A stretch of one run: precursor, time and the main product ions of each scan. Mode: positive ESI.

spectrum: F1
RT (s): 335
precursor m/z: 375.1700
M/Z	RA
375.172	100
319.109	94
263.047	26

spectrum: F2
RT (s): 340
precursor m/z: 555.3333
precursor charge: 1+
M/Z	RA
537.477	100
495.355	37
497.192	29
487.283	27
512.326	24
538.414	23
511.598	22
536.544	16
451.113	14
457.122	14
461.727	13
523.525	13
534.366	12
473.319	12
344.989	12
546.903	12
525.220	12
546.150	11
453.265	10
535.407	10
499.329	10
470.446	10
519.382	10
449.191	9
518.704	9
513.169	9
413.473	9
496.276	9

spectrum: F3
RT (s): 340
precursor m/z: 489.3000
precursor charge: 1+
M/Z	RA
377.178	100
376.175	61
433.241	18
320.112	14
321.115	12
375.173	9
433.152	6
432.238	5

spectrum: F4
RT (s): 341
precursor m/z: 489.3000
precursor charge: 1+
M/Z	RA
433.248	100
432.292	45
377.170	10
376.204	8
431.458	7

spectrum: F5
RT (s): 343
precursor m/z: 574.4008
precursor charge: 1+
M/Z	RA
556.552	100
557.513	48
488.404	32
565.640	19
555.786	17
497.448	16
487.455	14
516.311	12
542.428	9
528.514	8
514.494	8
432.216	7
517.320	7
524.898	7
504.872	6
539.134	6
371.225	5
372.233	5
535.903	4

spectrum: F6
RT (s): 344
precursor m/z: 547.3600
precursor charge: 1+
M/Z	RA
538.230	100
529.308	29
530.469	25
538.994	22
487.290	22
475.144	11
488.298	6
475.986	5

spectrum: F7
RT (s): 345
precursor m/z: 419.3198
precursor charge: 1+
M/Z	RA
192.096	100
191.090	90
209.122	67
163.117	47
162.111	23
373.315	8
190.083	6
133.084	5
372.309	5

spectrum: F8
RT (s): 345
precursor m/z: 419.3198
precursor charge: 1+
M/Z	RA
209.116	100
401.297	25
400.336	18
191.126	15
192.099	14
208.143	11
373.294	10
372.321	7
163.126	6

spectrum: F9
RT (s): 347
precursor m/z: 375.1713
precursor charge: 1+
M/Z	RA
319.109	100
375.172	62
263.047	46

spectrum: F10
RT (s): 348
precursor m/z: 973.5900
M/Z	RA
487.285	100
375.149	50
431.187	42
319.128	10
263.074	4

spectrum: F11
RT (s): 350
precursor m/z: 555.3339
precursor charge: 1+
M/Z	RA
487.310	100
511.402	87
467.344	54
415.257	51
537.440	49
133.082	48
495.359	44
543.824	42
507.255	32
523.680	30
309.216	28
273.253	27
182.179	24
522.372	20
327.137	19
424.307	18
229.145	16
451.140	16
397.200	15
177.119	14
172.963	14
337.346	14
494.272	13
512.328	13
235.103	12
344.096	12
455.750	12
163.110	12

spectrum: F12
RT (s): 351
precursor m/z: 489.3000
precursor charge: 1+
M/Z	RA
377.178	100
376.175	56
433.240	13
320.114	11
375.168	11
321.115	6
269.074	5

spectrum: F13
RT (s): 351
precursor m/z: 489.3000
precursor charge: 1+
M/Z	RA
433.234	100
432.256	42
377.160	11
376.119	8
431.366	5

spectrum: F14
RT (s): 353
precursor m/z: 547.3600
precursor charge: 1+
M/Z	RA
538.191	100
487.234	30
538.919	24
529.451	20
530.344	16
488.348	11
475.140	8

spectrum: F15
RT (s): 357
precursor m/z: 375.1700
M/Z	RA
375.172	100
319.109	97
263.047	26

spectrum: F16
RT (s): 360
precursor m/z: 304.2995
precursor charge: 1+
M/Z	RA
212.192	100
285.195	80
286.201	72
91.050	14
267.279	13
215.222	7
268.247	6
216.194	6
119.139	5
258.306	4
243.265	4

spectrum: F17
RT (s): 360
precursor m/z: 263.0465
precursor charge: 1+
M/Z	RA
245.249	100
217.270	11
109.148	7
203.208	7
123.050	6
121.119	6
135.135	5
207.149	5
227.269	4
137.084	4

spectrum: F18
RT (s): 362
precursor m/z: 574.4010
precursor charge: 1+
M/Z	RA
133.086	100
375.147	84
510.193	82
376.171	72
210.266	59
438.004	57
138.925	56
136.034	55
527.231	55
308.375	55
485.126	54

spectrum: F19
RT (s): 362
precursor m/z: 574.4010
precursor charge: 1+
M/Z	RA
481.004	100
481.856	34
488.390	22
565.357	20
556.430	11
487.436	8
497.403	8
472.748	6
514.259	5
472.072	5
557.465	5
555.190	4

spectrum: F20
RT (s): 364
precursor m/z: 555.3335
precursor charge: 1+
M/Z	RA
488.528	100
537.395	38
487.259	13
527.344	13
255.107	12
538.218	11
341.265	11
201.183	9
311.117	9
348.190	9
497.278	9
467.699	9
522.324	8
489.469	8
378.217	7
417.433	6
219.151	6
548.845	6
512.407	5
536.369	5

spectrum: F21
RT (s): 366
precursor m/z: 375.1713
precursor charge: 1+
M/Z	RA
319.109	100
263.047	69
375.172	40

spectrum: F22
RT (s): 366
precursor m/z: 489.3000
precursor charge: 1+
M/Z	RA
377.178	100
376.175	56
433.240	15
321.116	15
320.111	15
375.155	14
470.257	6
359.317	6
312.200	6
139.114	6
274.309	6
227.906	6
319.105	5
272.236	5
90.933	5
444.305	5

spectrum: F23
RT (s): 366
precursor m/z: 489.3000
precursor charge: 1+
M/Z	RA
433.213	100
432.262	42
472.303	15
377.165	13
471.359	9
376.139	7

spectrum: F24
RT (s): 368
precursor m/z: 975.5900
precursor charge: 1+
M/Z	RA
488.305	100
487.308	63
489.312	46
375.149	43
376.176	41
432.236	39
431.240	31
433.257	14
377.176	14
319.078	10
320.086	7
263.030	5

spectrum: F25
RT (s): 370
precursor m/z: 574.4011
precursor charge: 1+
M/Z	RA
481.324	100
557.347	26
488.014	25
481.947	24
565.187	22
472.530	19
515.328	13
566.455	12
279.801	12
483.211	11
555.410	11
454.364	11
497.235	10
463.426	10
468.227	10
301.280	10
489.385	9
520.440	8
291.202	7
248.045	7
383.236	6
283.144	6
354.093	6
120.842	5
210.088	5
390.180	5
539.763	5
420.231	4

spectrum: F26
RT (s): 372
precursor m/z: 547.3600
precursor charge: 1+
M/Z	RA
530.459	100
529.307	56
487.283	55
488.369	21
479.283	15
538.297	11
237.229	8
515.214	8
433.189	7
462.319	6
491.366	6
466.751	5
404.388	5

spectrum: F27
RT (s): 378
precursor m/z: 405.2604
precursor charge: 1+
M/Z	RA
349.068	100
373.207	67
387.355	22
287.188	11
304.271	9
230.997	8
347.199	5
386.372	4
330.305	4

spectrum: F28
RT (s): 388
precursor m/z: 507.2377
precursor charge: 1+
M/Z	RA
498.790	100
383.224	16
489.409	7
447.240	6
449.222	5
490.438	4
414.797	4

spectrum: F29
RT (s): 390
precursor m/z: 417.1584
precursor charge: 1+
M/Z	RA
361.112	100
417.155	54
279.098	53
335.186	28
305.016	26
215.102	20
229.002	18
223.036	18
159.080	6
271.283	5

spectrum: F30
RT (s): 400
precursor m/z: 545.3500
M/Z	RA
184.073	100
442.315	28
185.077	19
460.325	9
486.304	9
104.107	9
345.136	7
413.290	5

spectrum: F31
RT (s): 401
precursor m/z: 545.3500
M/Z	RA
486.247	100
545.348	85
527.289	62
485.180	54
184.048	36
487.064	21
526.352	13
528.360	13
474.285	12
345.225	7
185.074	7
468.060	6

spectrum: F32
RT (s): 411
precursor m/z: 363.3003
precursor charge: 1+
M/Z	RA
307.110	100
195.069	28
345.284	27
303.158	25
346.213	13
305.079	6
321.255	5
133.029	5
251.030	5
308.185	4

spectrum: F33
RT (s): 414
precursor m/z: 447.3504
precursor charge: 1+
M/Z	RA
209.115	100
430.473	59
210.097	48
431.510	48
429.386	42
192.086	27
191.110	20
131.039	20
129.052	18
401.365	14
402.369	12
428.316	12
163.137	7
193.090	6
148.087	5
400.329	5

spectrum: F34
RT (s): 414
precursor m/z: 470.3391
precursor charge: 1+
M/Z	RA
470.340	100
232.111	10
170.065	3
453.512	3
186.105	2
185.099	1
133.086	1
231.104	1
329.172	1
214.078	1
215.084	1
152.054	1
153.038	1
152.032	1
452.501	1

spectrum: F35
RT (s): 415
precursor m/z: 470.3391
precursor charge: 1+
M/Z	RA
453.423	100
370.767	65
452.408	37
461.906	21
451.438	21
232.086	20
434.436	9
362.284	8
410.306	6
426.423	5
409.454	5
411.276	5

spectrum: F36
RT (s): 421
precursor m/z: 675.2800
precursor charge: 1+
M/Z	RA
563.155	100
619.218	72
507.093	22
389.146	19
675.282	14
333.083	14
562.160	14
618.224	8
200.989	6

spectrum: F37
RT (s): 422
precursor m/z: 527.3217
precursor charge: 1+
M/Z	RA
510.219	100
191.126	50
398.082	41
454.124	39
508.734	9
469.410	5

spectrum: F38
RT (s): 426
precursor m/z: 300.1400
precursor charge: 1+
M/Z	RA
282.210	100
228.283	35
240.184	28
283.247	23
271.254	10
254.156	9
264.225	9
189.222	8
243.229	8
244.225	8
257.249	8
241.076	7
259.162	7
258.208	6
242.145	5
272.156	5
256.163	5
268.205	5
265.028	5
280.801	4
197.244	4

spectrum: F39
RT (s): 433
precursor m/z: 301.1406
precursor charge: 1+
M/Z	RA
301.143	100
283.155	76
240.165	19
273.234	17
241.089	11
255.195	10
243.212	9
245.159	9
173.112	8
229.134	6
231.214	6
281.983	5
259.251	5
257.128	5
265.209	5
227.209	4
161.134	4
167.117	4
179.202	3

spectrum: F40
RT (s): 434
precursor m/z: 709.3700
M/Z	RA
691.504	100
651.404	84
666.396	62
692.413	61
649.337	55
624.234	38
653.349	35
677.188	32
673.306	30
663.523	23
690.307	22
665.594	21
671.229	16
184.105	16
700.352	15
650.045	15
627.404	13
646.275	13
623.475	12
593.387	10
633.467	9
672.494	9
409.238	9
449.426	9
605.436	8
693.412	8
642.595	8
610.263	8

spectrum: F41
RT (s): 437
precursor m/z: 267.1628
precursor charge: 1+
M/Z	RA
211.249	100
197.171	74
225.252	33
183.142	33
169.126	27
176.085	25
207.223	23
177.139	18
123.115	17
231.184	17
199.202	13
239.260	13
193.230	12
129.144	12
109.082	11
145.182	10
250.288	9
179.211	9
221.239	8
235.254	8
159.136	8
209.096	8
185.228	7
147.154	6
203.166	5
130.174	5
171.201	5
187.228	5

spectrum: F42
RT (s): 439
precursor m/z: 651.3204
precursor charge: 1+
M/Z	RA
595.252	100
219.133	40

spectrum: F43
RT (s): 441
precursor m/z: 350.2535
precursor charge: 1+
M/Z	RA
171.084	100
218.140	91
143.051	6
144.094	6

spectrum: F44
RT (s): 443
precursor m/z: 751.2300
M/Z	RA
733.583	100
691.474	65
693.435	60
717.025	55
719.596	54
665.528	48
613.674	45
732.645	43
707.585	43
666.460	42
637.265	38
635.347	34
622.324	32
715.484	30
491.425	30
688.647	26
523.165	25
519.542	25
708.519	24
522.436	24
690.791	21
631.347	21
477.245	21
661.787	20
655.463	20
395.331	19
694.252	19
579.746	18

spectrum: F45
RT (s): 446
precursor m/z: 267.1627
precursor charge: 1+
M/Z	RA
249.260	100
183.154	49
225.205	45
209.179	29
197.162	27
123.097	23
169.179	22
231.251	18
211.232	17
109.098	14
250.073	14
235.277	13
155.138	12
177.167	11
258.873	10
111.086	7
141.104	7
145.953	7
153.149	7
251.078	5
99.125	5
176.159	5
179.203	4

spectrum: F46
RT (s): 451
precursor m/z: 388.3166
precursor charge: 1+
M/Z	RA
371.260	100
269.205	63
370.310	36
332.067	26
352.342	23
328.246	21
329.221	18
331.155	10
251.237	8
347.315	7
250.134	6
356.302	5
353.236	5
298.337	5
346.284	4
120.100	4

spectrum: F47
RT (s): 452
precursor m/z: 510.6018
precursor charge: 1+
M/Z	RA
192.096	100
210.129	75
163.117	50
191.090	39
193.102	35
164.123	33
162.111	10
133.084	6
134.091	5

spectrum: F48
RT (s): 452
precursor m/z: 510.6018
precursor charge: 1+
M/Z	RA
210.107	100
492.563	57
464.556	37
192.092	37
191.106	18
193.100	14
163.114	13
209.181	7
211.085	6
490.596	5
493.310	4

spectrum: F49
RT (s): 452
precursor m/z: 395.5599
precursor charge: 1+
M/Z	RA
95.086	100

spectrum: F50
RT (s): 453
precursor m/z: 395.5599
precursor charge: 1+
M/Z	RA
95.062	100
96.074	9
94.055	4

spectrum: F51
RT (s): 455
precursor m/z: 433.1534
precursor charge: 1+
M/Z	RA
377.069	100
335.126	57
321.001	34
279.044	31
215.133	11
244.980	11
223.004	10
271.168	8

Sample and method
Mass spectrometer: LTQ Velos ETD
Run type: pooled QC
Method: LC-MS/MS lipidomics, positive mode
Data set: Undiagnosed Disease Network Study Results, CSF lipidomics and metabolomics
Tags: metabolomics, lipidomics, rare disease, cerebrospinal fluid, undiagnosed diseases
